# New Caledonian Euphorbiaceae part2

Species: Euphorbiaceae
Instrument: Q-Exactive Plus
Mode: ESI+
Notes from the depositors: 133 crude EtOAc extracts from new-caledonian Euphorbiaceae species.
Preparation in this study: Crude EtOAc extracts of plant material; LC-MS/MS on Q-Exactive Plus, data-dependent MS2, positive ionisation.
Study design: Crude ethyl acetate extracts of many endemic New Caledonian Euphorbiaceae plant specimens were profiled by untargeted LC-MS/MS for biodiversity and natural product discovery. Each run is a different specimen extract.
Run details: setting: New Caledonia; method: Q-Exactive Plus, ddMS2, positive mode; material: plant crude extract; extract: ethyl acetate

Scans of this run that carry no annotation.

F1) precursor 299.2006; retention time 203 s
{"peaks": {"83.0496": 29.61,"95.0859": 53.37,"107.0858": 57.91,"123.0805": 40.75,"197.1323": 66.21,"215.1429": 100.00,"217.1221": 44.80,"253.1948": 33.84,"281.1898": 32.67,"299.2000": 67.77}}

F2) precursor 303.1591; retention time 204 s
{"peaks": {"109.1014": 31.54,"137.0960": 18.79,"151.0389": 92.63,"151.1117": 31.76,"159.0803": 27.98,"177.0909": 26.29,"179.1065": 20.89,"191.0701": 22.85,"243.1377": 14.10,"303.1588": 100.00}}

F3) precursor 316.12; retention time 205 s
{"peaks": {"151.0752": 10.58,"199.1116": 5.91,"215.1428": 7.04,"217.1221": 6.27,"281.1895": 4.57,"286.0706": 100.00,"287.0740": 11.27,"299.1999": 5.23,"301.0941": 19.74,"316.1176": 9.25}}

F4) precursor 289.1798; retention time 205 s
{"peaks": {"107.0858": 9.92,"121.1009": 8.11,"123.0442": 39.16,"123.0805": 23.94,"133.1011": 12.77,"135.0441": 8.76,"137.0960": 14.97,"147.1169": 10.10,"185.0962": 14.33,"289.1800": 100.00}}

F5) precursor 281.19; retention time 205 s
{"peaks": {"95.0859": 26.03,"145.1013": 22.83,"175.1115": 36.69,"197.1321": 25.83,"211.1121": 22.09,"225.1270": 29.96,"239.1430": 29.52,"253.1951": 36.16,"266.1666": 31.13,"281.1896": 100.00}}

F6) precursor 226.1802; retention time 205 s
{"peaks": {"69.0705": 28.91,"81.0704": 62.99,"83.0860": 71.63,"95.0859": 54.30,"97.1015": 46.48,"107.0858": 42.55,"121.1014": 37.33,"163.1481": 53.22,"180.1746": 100.00,"226.1801": 28.34}}

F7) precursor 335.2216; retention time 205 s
{"peaks": {"123.0807": 12.35,"131.0853": 10.56,"145.1010": 11.29,"147.1167": 9.30,"151.0753": 100.00,"217.1225": 22.25,"253.1951": 20.21,"271.2053": 13.96,"281.1895": 18.68,"299.1997": 13.31}}

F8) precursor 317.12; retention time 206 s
{"peaks": {"151.0753": 4.62,"286.0708": 100.00,"287.0740": 37.92,"288.0759": 4.27,"301.0941": 17.19,"302.0975": 7.20,"317.1210": 4.73}}

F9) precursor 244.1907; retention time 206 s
{"peaks": {"81.0704": 55.31,"83.0860": 41.71,"95.0859": 51.76,"97.1015": 33.28,"107.0857": 35.30,"121.1013": 38.19,"163.1481": 58.09,"173.1324": 33.16,"180.1745": 100.00,"226.1802": 68.75}}

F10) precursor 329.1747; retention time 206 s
{"peaks": {"173.0960": 25.37,"185.0959": 28.03,"187.1117": 19.01,"197.0961": 83.84,"199.1117": 86.91,"213.1275": 37.65,"255.1740": 100.00,"265.1583": 51.86,"283.1689": 54.74,"301.1790": 21.20}}

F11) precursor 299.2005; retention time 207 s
{"peaks": {"95.0859": 67.09,"107.0857": 48.07,"133.1012": 72.07,"147.0804": 100.00,"161.0961": 50.24,"173.0962": 72.41,"187.1116": 95.65,"199.1116": 49.07,"281.1896": 49.15,"299.2005": 70.46}}

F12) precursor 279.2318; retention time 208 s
{"peaks": {"67.0548": 69.82,"69.0704": 29.83,"81.0703": 100.00,"93.0702": 27.34,"95.0858": 93.07,"107.0857": 25.46,"109.1014": 57.13,"121.1013": 32.01,"123.1169": 23.63,"135.1167": 24.83}}

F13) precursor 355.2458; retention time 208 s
{"peaks": {"95.0859": 1.45,"270.0763": 4.73,"284.0920": 4.45,"293.1014": 4.61,"308.9003": 1.73,"319.2117": 7.67,"324.1229": 6.53,"337.2217": 20.89,"338.2245": 6.98,"355.2446": 100.00}}

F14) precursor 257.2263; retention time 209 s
{"peaks": {"81.0703": 28.76,"95.0858": 42.11,"105.0701": 44.21,"109.1014": 35.03,"111.1170": 30.42,"135.1168": 27.29,"161.1324": 44.58,"175.1479": 43.90,"201.1636": 34.03,"257.2259": 100.00}}

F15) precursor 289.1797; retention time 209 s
{"peaks": {"95.0857": 24.21,"137.0596": 38.06,"163.0751": 78.66,"177.0908": 100.00,"189.0908": 77.64,"191.1060": 25.56,"201.0908": 40.94,"203.1065": 45.51,"215.1064": 23.69,"271.1688": 34.94}}

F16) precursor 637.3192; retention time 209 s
{"peaks": {"317.0838": 100.00,"318.0866": 10.91,"637.3183": 61.87}}

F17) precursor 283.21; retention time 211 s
{"peaks": {"95.0860": 100.00,"107.0859": 77.61,"119.0857": 87.00,"121.1012": 83.26,"143.0855": 68.29,"157.1011": 78.79,"195.1163": 70.72,"199.1118": 78.99,"199.1482": 95.99,"265.1939": 84.11}}

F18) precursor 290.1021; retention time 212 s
{"peaks": {"227.0574": 4.99,"229.0730": 5.75,"242.0446": 3.48,"244.0602": 4.59,"246.0758": 3.86,"257.0679": 100.00,"258.0714": 12.83,"260.0548": 5.99,"275.0783": 14.27,"290.1019": 84.28}}

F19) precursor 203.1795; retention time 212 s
{"peaks": {"95.0859": 50.24,"105.0701": 34.79,"107.0857": 23.05,"109.1014": 45.17,"119.0856": 36.40,"121.1012": 22.68,"133.1011": 45.53,"147.1167": 79.15,"161.1323": 28.12,"203.1793": 100.00}}

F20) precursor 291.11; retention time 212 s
{"peaks": {"227.0573": 6.58,"229.0730": 6.37,"242.0444": 4.36,"244.0602": 4.77,"246.0759": 4.79,"257.0679": 100.00,"258.0713": 28.66,"260.0549": 7.20,"275.0783": 12.65,"276.0818": 3.84}}

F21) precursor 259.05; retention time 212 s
{"peaks": {"151.0754": 6.59,"176.0829": 11.69,"202.0861": 18.29,"212.0554": 10.86,"213.0489": 52.34,"214.0521": 6.36,"231.0595": 7.67,"240.0502": 19.85,"241.0437": 100.00,"242.0471": 12.55}}

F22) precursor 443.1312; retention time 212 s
{"peaks": {"59.0499": 0.91,"67.0547": 0.60,"107.0858": 0.81,"109.1013": 0.67,"126.0109": 0.63,"379.8597": 0.64,"383.1095": 15.92,"384.1143": 2.07,"401.1216": 0.65,"443.1310": 100.00}}

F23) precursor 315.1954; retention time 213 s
{"peaks": {"95.0859": 16.43,"171.1166": 38.31,"185.1324": 22.85,"209.1324": 33.59,"211.1479": 19.90,"227.1792": 15.98,"251.1789": 29.69,"279.1742": 18.47,"297.1845": 100.00,"298.1884": 15.59}}

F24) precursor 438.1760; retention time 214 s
{"peaks": {"185.0958": 8.63,"190.0622": 9.61,"213.0905": 9.30,"241.1222": 10.55,"269.1163": 12.65,"287.1276": 16.47,"315.1222": 100.00,"316.1260": 11.83,"343.1176": 30.57,"361.1266": 9.53}}

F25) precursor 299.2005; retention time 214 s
{"peaks": {"95.0858": 56.30,"107.0857": 56.74,"109.1015": 40.50,"121.1012": 100.00,"133.1012": 83.45,"147.0801": 40.31,"183.1166": 40.55,"197.1321": 38.96,"281.1893": 39.77,"299.1996": 73.78}}

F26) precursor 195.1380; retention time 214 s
{"peaks": {"67.0548": 47.27,"79.0547": 27.15,"81.0703": 100.00,"91.0546": 31.45,"93.0702": 60.79,"95.0859": 38.01,"107.0857": 29.86,"133.1011": 46.90,"135.1168": 57.37,"149.1324": 26.25}}

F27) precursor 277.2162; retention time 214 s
{"peaks": {"67.0548": 50.20,"69.0704": 33.81,"79.0547": 54.44,"81.0704": 69.92,"93.0703": 100.00,"95.0859": 52.20,"107.0858": 64.70,"121.1013": 46.73,"135.1168": 47.27,"277.2159": 58.45}}

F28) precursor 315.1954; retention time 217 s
{"peaks": {"121.1013": 29.96,"151.0752": 100.00,"157.1011": 34.11,"171.1166": 57.08,"185.1325": 30.49,"227.1428": 30.91,"255.1739": 28.98,"269.1894": 43.43,"297.1847": 57.03,"315.1947": 29.61}}

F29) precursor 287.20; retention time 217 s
{"peaks": {"107.0858": 48.67,"109.1014": 45.52,"121.1011": 55.85,"123.0805": 100.00,"135.1167": 70.00,"137.0958": 46.21,"161.0960": 40.95,"185.0958": 60.77,"241.1943": 48.99,"287.1997": 92.98}}

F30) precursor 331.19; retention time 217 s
{"peaks": {"109.1014": 12.34,"125.0963": 15.33,"135.0804": 15.39,"163.0753": 100.00,"163.1115": 9.86,"164.0787": 8.42,"177.0910": 24.22,"281.1537": 9.01,"313.1793": 8.10,"331.1891": 21.63}}

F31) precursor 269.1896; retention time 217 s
{"peaks": {"107.0858": 25.42,"121.1012": 27.32,"133.1010": 26.15,"157.1011": 26.90,"171.1167": 67.58,"185.1323": 54.74,"199.1479": 100.00,"213.1634": 30.13,"241.1948": 93.99,"269.1897": 88.38}}

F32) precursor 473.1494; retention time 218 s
{"peaks": {"114.0916": 11.43,"182.0029": 15.47,"224.0131": 26.37,"249.9921": 57.96,"268.0025": 100.00,"269.0053": 8.94,"353.0829": 14.88,"368.1052": 14.27,"386.1159": 9.57,"399.0889": 9.54}}

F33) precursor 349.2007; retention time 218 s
{"peaks": {"95.0859": 18.65,"107.0858": 18.96,"121.1013": 20.35,"123.0803": 13.40,"135.0804": 100.00,"149.0960": 33.37,"177.0910": 15.03,"201.1274": 17.64,"313.1793": 22.35,"331.1906": 22.41}}

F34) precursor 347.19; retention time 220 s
{"peaks": {"163.0754": 4.48,"199.1114": 17.52,"213.1268": 4.56,"214.1350": 10.64,"241.1584": 100.00,"242.1301": 5.23,"242.1627": 16.13,"299.1641": 4.02,"314.1872": 41.89,"315.1907": 5.63}}

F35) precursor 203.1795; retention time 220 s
{"peaks": {"84.9601": 17.26,"95.0859": 41.04,"105.0701": 29.42,"107.0858": 21.56,"109.1014": 34.16,"119.0857": 30.10,"133.1012": 32.84,"147.1167": 74.27,"161.1323": 26.32,"203.1793": 100.00}}

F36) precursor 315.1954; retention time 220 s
{"peaks": {"95.0858": 23.19,"171.1168": 61.13,"185.0960": 21.45,"185.1326": 33.28,"199.1116": 25.66,"209.1324": 43.12,"211.1479": 25.90,"241.1593": 21.51,"251.1791": 35.40,"297.1845": 100.00}}

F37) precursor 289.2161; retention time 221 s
{"peaks": {"95.0858": 99.37,"107.0858": 65.72,"109.1014": 100.00,"121.1012": 76.86,"135.1167": 65.43,"147.1166": 88.23,"149.1324": 99.22,"173.1322": 58.11,"187.1478": 67.63,"243.2107": 94.29}}

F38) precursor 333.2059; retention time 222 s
{"peaks": {"95.0859": 26.88,"107.0857": 27.54,"109.1014": 24.16,"121.1011": 28.20,"133.1011": 20.23,"147.1167": 21.42,"151.0752": 100.00,"163.0388": 23.88,"171.0438": 62.01,"174.0310": 37.16}}

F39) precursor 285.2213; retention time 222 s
{"peaks": {"95.0859": 61.13,"107.0858": 52.39,"145.1010": 47.24,"159.1165": 47.07,"173.0960": 50.29,"197.1323": 46.12,"211.1114": 60.30,"211.1476": 44.95,"267.2099": 79.49,"285.2203": 100.00}}

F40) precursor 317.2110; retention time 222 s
{"peaks": {"95.0859": 100.00,"169.1010": 64.60,"171.1167": 54.00,"183.1167": 72.95,"197.1323": 70.07,"211.1117": 64.99,"215.1065": 98.00,"253.1947": 91.16,"281.1894": 85.30,"299.1999": 85.16}}

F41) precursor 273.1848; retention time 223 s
{"peaks": {"95.0859": 63.18,"109.1015": 39.62,"119.0858": 35.28,"133.1011": 26.90,"147.0803": 100.00,"161.0959": 37.01,"171.0803": 86.77,"173.0957": 31.93,"185.0958": 37.16,"255.1740": 61.43}}

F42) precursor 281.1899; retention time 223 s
{"peaks": {"95.0859": 18.49,"173.0960": 14.73,"183.1169": 16.70,"187.1115": 24.26,"197.1324": 21.11,"211.1117": 52.93,"225.1273": 28.83,"239.1429": 16.47,"253.1949": 33.47,"281.1898": 100.00}}

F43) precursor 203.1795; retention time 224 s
{"peaks": {"95.0859": 57.57,"105.0702": 40.72,"107.0858": 25.51,"109.1015": 44.34,"119.0857": 39.28,"121.1014": 22.53,"133.1012": 59.08,"147.1168": 93.16,"161.1324": 32.52,"203.1794": 100.00}}

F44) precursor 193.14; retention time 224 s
{"peaks": {"72.0449": 3.82,"100.0760": 7.48,"119.0492": 100.00,"120.0525": 17.08,"193.1415": 12.50}}

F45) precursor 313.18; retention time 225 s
{"peaks": {"147.0803": 58.79,"173.0961": 76.51,"187.1117": 39.18,"197.0963": 45.14,"199.1117": 100.00,"211.1115": 49.63,"213.1272": 48.54,"225.1272": 31.57,"227.1064": 26.46,"253.1582": 37.04}}

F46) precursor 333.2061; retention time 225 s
{"peaks": {"105.0701": 78.71,"119.0857": 70.12,"131.0854": 99.66,"133.1010": 100.00,"143.0702": 94.04,"145.1012": 71.83,"157.1013": 69.82,"173.1323": 98.19,"209.1326": 93.60,"269.1902": 72.51}}

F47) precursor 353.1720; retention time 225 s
{"peaks": {"69.0705": 9.94,"81.0703": 10.14,"95.0859": 10.16,"105.0338": 10.52,"107.0857": 9.07,"109.1008": 7.77,"114.0914": 11.07,"137.0596": 12.02,"324.1213": 10.38,"353.1719": 100.00}}

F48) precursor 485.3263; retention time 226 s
{"peaks": {"95.0859": 21.36,"121.1013": 22.14,"159.1166": 37.26,"173.1322": 23.84,"175.1477": 27.76,"177.1637": 40.33,"187.1480": 98.44,"189.1636": 32.84,"205.1586": 100.00,"233.1532": 30.15}}

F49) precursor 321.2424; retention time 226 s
{"peaks": {"95.0858": 13.83,"105.0702": 12.73,"107.0858": 22.69,"119.0857": 14.60,"121.1012": 30.32,"135.1168": 22.23,"137.0960": 46.70,"147.1167": 27.51,"151.1116": 100.00,"185.1324": 12.04}}

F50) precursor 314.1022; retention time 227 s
{"peaks": {"284.0548": 100.00,"285.0582": 11.90,"299.0783": 47.80,"300.0818": 7.32,"314.1017": 48.29}}

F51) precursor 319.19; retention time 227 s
{"peaks": {"95.0858": 4.32,"107.0858": 5.65,"119.0854": 5.50,"121.1012": 22.66,"147.1166": 6.28,"165.0545": 100.00,"166.0583": 7.37,"205.0854": 4.97,"215.1062": 10.44,"319.1906": 31.45}}

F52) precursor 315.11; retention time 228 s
{"peaks": {"284.0549": 100.00,"285.0583": 36.55,"286.0605": 3.75,"299.0784": 42.38,"300.0817": 18.27}}

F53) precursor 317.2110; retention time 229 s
{"peaks": {"95.0859": 38.89,"107.0859": 37.82,"111.0807": 41.63,"121.1013": 40.62,"133.1013": 33.94,"163.0754": 38.96,"171.1169": 56.01,"199.1117": 100.00,"211.1480": 34.40,"253.1948": 50.39}}

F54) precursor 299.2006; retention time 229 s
{"peaks": {"133.1013": 58.45,"147.0804": 100.00,"173.0960": 74.17,"183.1168": 51.66,"187.1116": 52.39,"199.1116": 62.65,"239.1429": 54.54,"241.1587": 51.76,"281.1896": 51.81,"299.2000": 66.06}}

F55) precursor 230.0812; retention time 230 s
{"peaks": {"145.1011": 0.57,"215.0576": 10.46,"216.0611": 1.25,"230.0811": 100.00}}

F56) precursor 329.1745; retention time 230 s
{"peaks": {"173.0960": 30.66,"177.0540": 24.99,"185.0966": 33.25,"197.0961": 87.45,"199.1117": 87.74,"213.1272": 38.13,"239.1067": 29.88,"255.1743": 100.00,"265.1586": 59.23,"283.1692": 55.76}}

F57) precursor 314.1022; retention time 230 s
{"peaks": {"284.0549": 100.00,"285.0583": 12.62,"299.0785": 50.73,"300.0820": 6.47,"314.1018": 46.41}}

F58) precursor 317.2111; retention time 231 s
{"peaks": {"95.0859": 43.26,"107.0858": 38.21,"133.1013": 35.47,"135.0804": 34.77,"161.0960": 41.11,"163.0753": 100.00,"171.1165": 42.50,"187.1115": 35.16,"199.1117": 72.41,"253.1951": 42.87}}

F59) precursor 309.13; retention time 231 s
{"peaks": {"276.1010": 1.78,"278.0807": 56.33,"279.0839": 16.74,"281.2581": 2.24,"290.1167": 3.26,"293.1042": 13.69,"294.1073": 5.34,"309.1310": 100.00}}

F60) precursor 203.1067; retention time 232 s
{"peaks": {"107.0494": 8.86,"147.1167": 9.62,"157.1011": 10.28,"160.0882": 6.06,"174.0674": 10.48,"175.0754": 9.25,"175.1116": 25.24,"185.0958": 6.49,"188.0831": 18.40,"203.1065": 100.00}}

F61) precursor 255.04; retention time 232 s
{"peaks": {"237.0310": 6.08,"240.0182": 70.12,"241.0216": 8.44,"255.0418": 100.00}}

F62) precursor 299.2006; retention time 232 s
{"peaks": {"109.1015": 15.66,"123.1170": 47.34,"135.0806": 20.18,"163.0753": 100.00,"189.0909": 18.49,"203.1065": 48.66,"215.1066": 24.74,"229.1222": 21.59,"284.0553": 15.37,"299.1998": 22.97}}

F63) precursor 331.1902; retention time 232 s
{"peaks": {"60.0451": 24.24,"107.0857": 28.96,"109.1013": 30.00,"121.1013": 33.50,"147.0803": 24.77,"163.0752": 100.00,"163.1116": 23.34,"177.0909": 28.66,"231.1377": 25.05,"276.0865": 29.27}}

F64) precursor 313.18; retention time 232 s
{"peaks": {"269.0680": 8.58,"284.0551": 40.72,"299.0786": 100.00}}

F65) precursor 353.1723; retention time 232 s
{"peaks": {"57.0704": 1.62,"81.0704": 2.37,"95.0862": 1.58,"105.0338": 2.07,"107.0862": 2.45,"109.1017": 2.45,"135.1169": 2.68,"221.1535": 1.85,"243.1448": 2.15,"353.1721": 100.00}}

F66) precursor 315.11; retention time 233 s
{"peaks": {"269.0681": 10.31,"270.0721": 3.85,"284.0551": 53.32,"285.0585": 17.85,"299.0786": 100.00,"300.0818": 44.31,"301.0842": 4.75,"315.1054": 9.75}}

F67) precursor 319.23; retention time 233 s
{"peaks": {"93.0703": 72.27,"95.0860": 54.30,"107.0859": 58.84,"109.1015": 49.85,"119.0858": 55.76,"121.1014": 90.72,"133.1013": 66.99,"135.1169": 86.43,"147.0805": 56.84,"319.2265": 100.00}}

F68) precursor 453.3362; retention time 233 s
{"peaks": {"95.0859": 59.47,"119.0856": 74.22,"121.1014": 50.15,"145.1011": 59.13,"159.1167": 65.09,"175.1481": 58.59,"187.1479": 66.31,"189.1637": 94.87,"201.1636": 100.00,"203.1792": 50.59}}

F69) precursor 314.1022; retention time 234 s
{"peaks": {"64.0438": 3.27,"269.0682": 9.03,"284.0551": 42.63,"285.0582": 5.11,"299.0786": 100.00,"300.0818": 13.35,"314.1023": 21.78}}

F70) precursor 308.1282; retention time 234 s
{"peaks": {"95.0857": 0.76,"107.0856": 1.29,"266.0804": 0.62,"278.0809": 20.03,"279.0843": 3.00,"290.1157": 0.69,"293.1040": 6.87,"294.1071": 0.61,"308.1278": 100.00}}

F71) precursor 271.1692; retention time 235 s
{"peaks": {"143.0855": 54.05,"157.1011": 46.36,"169.1010": 39.18,"183.1167": 50.20,"184.1245": 100.00,"185.1319": 37.43,"187.1115": 28.71,"225.1636": 98.83,"243.1741": 33.84,"271.1689": 66.50}}

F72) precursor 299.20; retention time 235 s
{"peaks": {"111.0807": 18.25,"173.0961": 33.08,"185.0961": 16.65,"188.1195": 25.07,"197.0961": 70.75,"211.1118": 18.41,"213.1272": 21.88,"214.1351": 17.18,"267.1741": 100.00,"285.1846": 16.56}}

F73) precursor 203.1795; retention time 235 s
{"peaks": {"81.0704": 23.60,"95.0859": 59.77,"105.0702": 34.33,"107.0858": 33.08,"109.1014": 45.70,"119.0857": 57.47,"133.1012": 37.52,"147.1168": 55.71,"161.1324": 24.39,"203.1794": 100.00}}

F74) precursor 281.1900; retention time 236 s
{"peaks": {"95.0859": 40.89,"173.0960": 22.79,"185.0961": 16.15,"187.1116": 54.44,"197.0961": 26.20,"199.1117": 22.38,"211.1116": 50.20,"225.1272": 52.10,"239.1428": 34.50,"281.1897": 100.00}}

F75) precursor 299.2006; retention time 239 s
{"peaks": {"123.1169": 25.29,"135.0805": 20.20,"147.0802": 27.34,"163.0752": 100.00,"197.0957": 18.68,"199.1115": 22.57,"211.1117": 25.42,"239.1425": 24.46,"281.1895": 25.29,"299.2003": 30.74}}

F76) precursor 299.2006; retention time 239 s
{"peaks": {"95.0859": 24.98,"123.1169": 26.66,"135.0805": 32.96,"147.0804": 34.62,"163.0752": 100.00,"197.0961": 23.33,"199.1115": 24.15,"211.1117": 24.51,"239.1427": 25.24,"299.2000": 23.46}}

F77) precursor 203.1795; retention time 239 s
{"peaks": {"84.9601": 46.88,"95.0858": 59.18,"105.0702": 35.60,"107.0857": 33.52,"109.1014": 47.34,"119.0856": 42.29,"133.1012": 52.39,"147.1167": 88.57,"161.1323": 32.30,"203.1794": 100.00}}

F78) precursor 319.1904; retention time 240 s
{"peaks": {"121.1013": 11.64,"165.0545": 100.00,"166.0580": 7.07,"191.0700": 4.47,"207.1013": 4.23,"215.1064": 11.21,"229.1221": 4.19,"251.1422": 4.87,"283.1688": 5.04,"319.1895": 21.59}}

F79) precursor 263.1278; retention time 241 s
{"peaks": {"71.0496": 49.90,"147.0439": 35.72,"153.0545": 69.14,"161.0594": 63.43,"179.0701": 100.00,"181.0491": 40.55,"193.0857": 62.06,"207.0650": 83.25,"208.0723": 37.48,"263.1266": 44.60}}

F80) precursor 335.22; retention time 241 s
{"peaks": {"81.0703": 80.42,"83.0496": 90.28,"95.0859": 62.40,"125.0599": 84.47,"135.0804": 100.00,"145.0646": 73.63,"163.0751": 99.71,"175.1117": 80.13,"253.1953": 66.85,"299.1996": 67.97}}

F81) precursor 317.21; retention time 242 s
{"peaks": {"95.0859": 88.32,"107.0857": 68.83,"121.1011": 63.73,"133.1011": 69.93,"149.0594": 100.00,"163.0752": 74.81,"171.1165": 66.00,"173.1326": 72.59,"299.1994": 78.52,"317.2106": 73.20}}

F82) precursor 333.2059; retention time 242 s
{"peaks": {"119.0856": 19.81,"121.1013": 32.89,"131.0853": 18.92,"149.0960": 15.80,"267.1740": 100.00,"268.1762": 16.19,"269.1890": 21.29,"300.2079": 72.56,"301.2111": 16.43,"333.2050": 26.51}}

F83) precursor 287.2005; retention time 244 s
{"peaks": {"107.0857": 69.53,"121.1012": 94.29,"143.0855": 61.91,"145.1012": 49.56,"157.1010": 92.04,"171.1166": 71.14,"185.1325": 79.44,"199.1482": 60.50,"227.1792": 92.43,"287.2003": 100.00}}

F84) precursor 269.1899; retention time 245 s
{"peaks": {"119.0858": 9.16,"131.0856": 12.85,"133.1011": 8.32,"145.1010": 10.34,"159.1165": 9.60,"183.1169": 9.21,"227.1424": 8.99,"251.1795": 11.37,"254.1663": 9.88,"269.1895": 100.00}}

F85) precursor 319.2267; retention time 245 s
{"peaks": {"95.0859": 62.16,"107.0858": 44.97,"119.0856": 82.91,"121.1015": 82.32,"137.0598": 61.47,"147.0804": 100.00,"264.1711": 56.30,"283.2040": 43.12,"301.2158": 47.51,"319.2253": 73.63}}

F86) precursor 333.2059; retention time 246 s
{"peaks": {"107.0856": 50.15,"109.1013": 79.64,"121.1015": 62.89,"123.1169": 73.88,"133.1010": 80.86,"179.1065": 100.00,"185.1324": 90.58,"227.1786": 72.56,"245.1541": 54.74,"302.0914": 61.87}}

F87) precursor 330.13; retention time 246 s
{"peaks": {"199.1115": 3.83,"300.0862": 100.00,"301.0895": 14.29,"315.1097": 12.24,"330.1332": 10.64}}

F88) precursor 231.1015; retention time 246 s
{"peaks": {"157.1012": 8.45,"167.0854": 5.19,"170.0725": 17.86,"171.0803": 100.00,"172.0839": 13.51,"185.0960": 84.91,"186.0995": 11.69,"189.0908": 28.42,"213.0909": 6.49,"231.1013": 12.65}}

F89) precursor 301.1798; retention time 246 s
{"peaks": {"159.0805": 6.52,"171.0805": 15.84,"173.0962": 12.05,"185.0961": 27.86,"187.1117": 14.15,"199.1118": 100.00,"200.1152": 11.47,"213.1272": 6.92,"231.1015": 10.97,"241.1587": 23.03}}

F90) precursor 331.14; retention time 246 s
{"peaks": {"300.0865": 100.00,"301.0897": 42.72,"302.0920": 4.62,"315.1099": 11.43,"316.1133": 6.20,"331.1368": 5.60}}

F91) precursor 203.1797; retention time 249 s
{"peaks": {"81.0705": 18.31,"95.0860": 53.27,"107.0860": 28.59,"109.1016": 35.62,"119.0859": 15.26,"121.1015": 20.95,"133.1014": 20.42,"147.1170": 36.16,"161.1327": 15.30,"203.1797": 100.00}}

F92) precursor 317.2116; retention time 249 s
{"peaks": {"69.0705": 26.29,"95.0860": 26.03,"107.0858": 28.86,"119.0856": 29.52,"121.1013": 28.12,"135.0806": 100.00,"159.1170": 28.91,"173.1325": 28.78,"201.1277": 33.98,"299.2005": 30.18}}

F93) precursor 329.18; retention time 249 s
{"peaks": {"300.0865": 100.00,"315.1102": 13.16}}

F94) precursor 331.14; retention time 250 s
{"peaks": {"300.0862": 100.00,"301.0895": 39.38,"302.0915": 4.61,"315.1097": 11.05,"316.1130": 5.51,"331.1360": 4.39}}

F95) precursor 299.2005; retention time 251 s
{"peaks": {"173.0961": 43.99,"185.0957": 25.20,"187.1117": 24.54,"188.1195": 26.15,"197.0960": 85.40,"211.1117": 30.69,"213.1273": 34.13,"267.0648": 33.86,"267.1741": 100.00,"299.1999": 58.54}}

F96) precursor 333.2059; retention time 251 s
{"peaks": {"95.0861": 57.47,"107.0859": 67.09,"121.1011": 54.44,"133.1008": 47.78,"137.0961": 87.40,"163.0755": 52.54,"231.1376": 60.60,"300.2097": 56.45,"315.1951": 75.73,"333.2046": 100.00}}

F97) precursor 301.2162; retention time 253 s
{"peaks": {"81.0703": 54.49,"95.0859": 68.31,"107.0858": 59.57,"121.1013": 69.68,"131.0855": 68.16,"133.1010": 62.21,"149.0960": 66.89,"159.1167": 56.40,"215.1791": 61.43,"301.2155": 100.00}}

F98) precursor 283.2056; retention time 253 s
{"peaks": {"81.0704": 20.83,"131.0856": 100.00,"157.1011": 21.30,"171.1167": 22.16,"183.1167": 25.27,"195.1167": 19.84,"209.1326": 16.96,"223.1479": 22.86,"265.1945": 16.46,"283.2051": 57.62}}

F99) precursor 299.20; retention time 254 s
{"peaks": {"95.0859": 35.42,"107.0858": 30.08,"109.1015": 32.84,"133.1012": 31.27,"135.0805": 100.00,"145.1011": 29.91,"187.1117": 32.23,"189.1274": 43.14,"217.1223": 49.58,"299.2001": 96.39}}

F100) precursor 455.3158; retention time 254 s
{"peaks": {"121.1014": 39.72,"133.1012": 47.39,"147.1169": 68.02,"159.1167": 42.50,"161.1325": 66.60,"173.1324": 47.24,"185.1326": 40.41,"187.1482": 41.82,"189.1274": 49.12,"201.1637": 100.00}}

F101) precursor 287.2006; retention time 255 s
{"peaks": {"107.0859": 26.37,"109.1015": 35.08,"121.1014": 30.27,"123.1170": 33.42,"157.1011": 43.07,"191.1067": 66.60,"203.1066": 86.67,"217.1221": 38.82,"227.1794": 65.28,"287.2003": 100.00}}

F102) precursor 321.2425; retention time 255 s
{"peaks": {"95.0858": 52.59,"107.0858": 63.53,"109.1014": 54.00,"119.0857": 45.56,"121.1013": 73.29,"147.1167": 43.12,"185.1326": 73.78,"203.1426": 53.22,"231.1381": 95.41,"267.2104": 100.00}}

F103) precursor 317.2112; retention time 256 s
{"peaks": {"127.0754": 100.00,"131.0855": 30.08,"133.1011": 28.71,"171.1167": 49.88,"173.1323": 35.35,"183.1166": 26.27,"197.1325": 42.21,"199.1118": 86.08,"253.1947": 29.71,"299.1996": 38.50}}

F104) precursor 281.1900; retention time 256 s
{"peaks": {"95.0859": 33.42,"173.0960": 41.16,"185.0960": 22.16,"187.1116": 24.10,"197.0961": 56.54,"199.1117": 22.92,"211.1117": 34.91,"225.1272": 28.52,"239.1429": 16.92,"281.1897": 100.00}}

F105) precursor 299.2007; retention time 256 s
{"peaks": {"95.0859": 44.80,"147.0804": 44.58,"173.0961": 43.31,"185.0960": 43.12,"197.0961": 100.00,"199.1119": 42.02,"211.1116": 54.83,"243.1742": 51.17,"281.1898": 79.49,"299.2002": 71.68}}

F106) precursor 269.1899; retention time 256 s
{"peaks": {"95.0859": 36.08,"119.0857": 49.39,"145.0648": 62.01,"147.0803": 49.68,"147.1166": 32.30,"173.0962": 32.54,"199.1479": 32.32,"227.1792": 35.60,"241.1948": 45.26,"269.1897": 100.00}}

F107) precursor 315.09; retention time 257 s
{"peaks": {"147.0806": 1.75,"163.0753": 3.59,"272.0657": 1.13,"298.2168": 2.47,"300.0627": 37.60,"301.0661": 4.85,"315.0862": 100.00}}

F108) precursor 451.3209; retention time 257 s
{"peaks": {"81.0704": 63.48,"95.0860": 81.54,"107.0858": 91.06,"119.0857": 100.00,"121.1014": 83.06,"133.1013": 72.90,"145.1013": 76.37,"159.1169": 66.02,"187.1481": 75.78,"201.1639": 79.20}}

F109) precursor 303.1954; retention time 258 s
{"peaks": {"95.0861": 1.26,"121.1014": 4.72,"149.0597": 14.16,"149.0961": 1.55,"175.1117": 4.11,"187.1121": 1.34,"189.0909": 2.29,"199.1118": 9.59,"201.1273": 1.18,"303.1953": 100.00}}

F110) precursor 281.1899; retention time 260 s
{"peaks": {"95.0859": 38.70,"171.0804": 26.07,"173.0963": 28.47,"185.0959": 34.28,"197.0959": 90.82,"211.1115": 40.31,"211.1474": 31.40,"225.1279": 31.15,"239.1424": 27.91,"281.1893": 100.00}}

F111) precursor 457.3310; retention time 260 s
{"peaks": {"121.1013": 39.16,"133.1012": 56.74,"147.1167": 35.18,"159.1167": 32.23,"161.1325": 33.03,"173.1325": 34.77,"175.1480": 34.40,"177.1637": 48.83,"187.1481": 85.84,"205.1586": 100.00}}

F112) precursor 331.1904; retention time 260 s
{"peaks": {"97.0651": 9.72,"125.0962": 13.48,"147.0804": 11.82,"160.0882": 13.13,"197.0962": 10.74,"201.1272": 13.26,"241.1582": 9.66,"283.1692": 41.85,"298.1924": 100.00,"299.1956": 21.33}}

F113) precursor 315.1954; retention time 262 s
{"peaks": {"121.1013": 16.52,"123.1170": 13.92,"135.0804": 15.71,"163.0752": 100.00,"165.1273": 98.93,"189.0910": 33.25,"229.1218": 18.38,"297.1842": 13.13,"300.0612": 19.62,"315.1938": 17.29}}

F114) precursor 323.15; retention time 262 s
{"peaks": {"134.0597": 5.13,"232.1417": 6.22,"239.0571": 4.09,"292.0964": 100.00,"293.0998": 32.66,"304.1330": 9.06,"305.1371": 4.27,"307.1199": 23.14,"308.1232": 8.38,"323.1467": 86.40}}

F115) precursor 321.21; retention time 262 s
{"peaks": {"134.0599": 7.56,"229.1221": 3.89,"231.1378": 56.54,"232.1409": 6.55,"239.0571": 4.10,"289.1089": 3.31,"292.0964": 100.00,"303.2319": 4.57,"304.1324": 8.44,"307.1203": 26.07}}

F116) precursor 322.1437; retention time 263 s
{"peaks": {"119.0858": 2.10,"229.1218": 1.96,"230.1290": 2.65,"231.1376": 30.98,"232.1411": 9.02,"292.0963": 38.79,"293.1004": 5.28,"304.1331": 3.08,"307.1198": 8.59,"322.1434": 100.00}}

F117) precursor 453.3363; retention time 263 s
{"peaks": {"95.0859": 73.10,"107.0858": 97.31,"109.1013": 65.92,"119.0857": 70.07,"121.1012": 96.29,"133.1012": 77.39,"175.1480": 100.00,"201.1637": 85.35,"213.1636": 64.99,"215.1792": 80.71}}

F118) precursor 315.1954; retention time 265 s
{"peaks": {"121.1013": 13.59,"123.1169": 13.82,"135.0803": 10.16,"147.0804": 9.09,"163.0752": 83.94,"165.1273": 100.00,"166.1307": 8.53,"189.0908": 30.69,"229.1220": 17.88,"297.1848": 9.63}}
